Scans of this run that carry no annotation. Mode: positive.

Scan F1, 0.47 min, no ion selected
m/z  I
519.2542  188
534.6317  113
632.2780  101
644.3247  94
655.4723  209
657.3848  499
658.2347  129
685.5436  149
712.5106  122
714.2639  263
715.3240  130
728.5275  495
729.3983  133
736.4494  119
740.4556  293
741.4014  335
742.4008  999
743.4448  432
822.1033  260
823.5717  100
824.4992  235
825.8192  113

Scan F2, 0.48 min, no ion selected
m/z  I
508.1667  122
632.4384  140
643.4751  232
644.2869  116
655.3587  177
657.3277  384
658.3855  192
686.3472  220
715.6753  159
728.4078  430
729.5474  215
736.3167  177
737.1239  135
740.0533  233
740.7809  431
742.4262  999
743.5406  492
770.3987  240
796.4442  130
808.3215  224
822.4330  304
824.6246  256

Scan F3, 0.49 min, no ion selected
m/z  I
535.1887  167
628.4172  157
643.4786  185
656.6774  192
657.4055  670
658.4016  160
659.6844  153
685.4604  154
686.5509  142
715.5918  152
728.6423  426
736.3234  225
738.5018  215
739.3348  288
741.2158  235
742.5031  999
743.4125  671
758.3251  255
770.4219  165
824.7132  174
825.5779  177
826.6224  220

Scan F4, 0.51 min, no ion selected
m/z  I
508.2542  286
644.6226  274
645.5042  204
655.4649  238
656.5621  295
657.3552  424
658.4758  516
704.3337  144
712.2030  164
714.4612  272
728.2766  403
729.3443  417
736.2813  485
739.3703  273
740.5255  406
741.5178  199
742.4533  999
743.5137  849
771.4740  222
781.6023  163
822.5922  412
824.4035  320

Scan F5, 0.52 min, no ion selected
m/z  I
519.2288  109
536.2582  105
632.4112  128
643.3492  602
644.6077  500
655.2567  106
657.3353  330
686.5179  103
714.5660  106
723.6682  124
728.3549  211
729.4634  109
736.3931  260
740.2705  171
741.2474  358
742.4379  999
743.4754  454
744.4590  191
770.4457  158
822.3433  213
823.5842  120
824.4880  274

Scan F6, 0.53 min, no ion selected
m/z  I
509.0639  100
632.4373  111
633.4598  120
642.5327  83
643.1563  162
656.5322  169
657.4246  504
658.4819  181
659.3618  130
686.2897  87
728.3778  338
729.3875  117
740.5333  214
742.4678  999
743.5128  313
758.5710  85
796.3848  131
798.4417  140
823.4487  122
825.5865  87
829.8344  96
844.3108  116

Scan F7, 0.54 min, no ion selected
m/z  I
522.2515  187
643.4436  354
644.4803  165
655.2369  148
656.1866  241
657.4567  793
658.4349  212
714.5235  175
728.4703  498
729.3935  294
739.5437  155
740.4379  421
741.2811  186
742.3717  999
743.4407  503
744.5387  174
745.6515  122
796.6487  139
822.1730  199
824.4655  393
825.6644  178
834.2531  119

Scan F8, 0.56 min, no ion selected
m/z  I
508.1082  92
553.2501  85
632.2959  107
643.3204  108
655.2261  234
656.3369  222
657.4736  433
658.4712  339
706.4177  85
714.2810  201
715.3410  85
716.3376  118
728.5122  409
729.4371  182
736.4627  149
740.4872  201
742.4862  999
743.4092  575
745.4852  174
758.5079  133
770.5878  133
825.5074  166

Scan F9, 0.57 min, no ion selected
m/z  I
534.2042  97
632.2443  172
640.0331  117
655.4014  151
657.3922  532
658.4950  191
685.9869  110
688.4297  111
728.5716  210
729.5015  267
736.3235  164
737.0685  178
740.3505  427
741.3892  173
742.4235  999
743.4637  556
744.4351  174
759.2896  121
770.4366  249
771.8619  91
822.3967  322
824.6203  175

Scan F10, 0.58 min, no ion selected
m/z  I
632.5157  142
644.2825  378
655.3635  160
657.3379  617
658.2436  313
685.4808  98
715.5719  198
728.3077  484
729.4284  231
737.3755  220
738.5167  120
740.3068  154
741.0437  152
741.6115  113
742.4198  999
743.3698  582
758.3184  134
771.5186  175
797.5916  101
822.1599  188
824.5624  253
825.7202  142

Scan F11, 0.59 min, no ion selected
m/z  I
632.3560  94
643.1992  106
654.5287  102
655.4816  101
656.5040  106
657.3323  371
686.4521  88
702.7526  85
714.3712  236
715.5190  125
728.4379  417
729.5059  230
740.1125  82
740.6323  330
741.3741  245
742.4476  999
743.4787  493
745.7083  118
759.3154  95
760.3204  83
822.4124  95
823.4902  133

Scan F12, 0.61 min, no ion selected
m/z  I
508.0698  151
643.3624  252
656.4194  107
657.4261  420
658.4243  155
659.4278  110
685.3213  128
711.4429  95
714.3948  104
727.3303  130
728.4668  299
729.3613  232
736.3776  303
740.2579  228
741.5101  104
742.4260  999
743.3745  199
758.4385  166
770.5150  121
822.6016  103
823.5088  153
824.5729  203

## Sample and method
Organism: Mus musculus
Acquired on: TSQ Altis
Preparation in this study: Lyophilized brain homogenized in 0.1X PBS, protein-normalized, modified Bligh and Dyer extraction with internal standards; direct infusion via Nanomate into TSQ Altis and Q Exactive Orbitrap shotgun lipidomics.
Treatment: control diet (OpenStandard Diet)
Material: cerebrum (brain)
Sample: sample source: Cerebrum
Dataset: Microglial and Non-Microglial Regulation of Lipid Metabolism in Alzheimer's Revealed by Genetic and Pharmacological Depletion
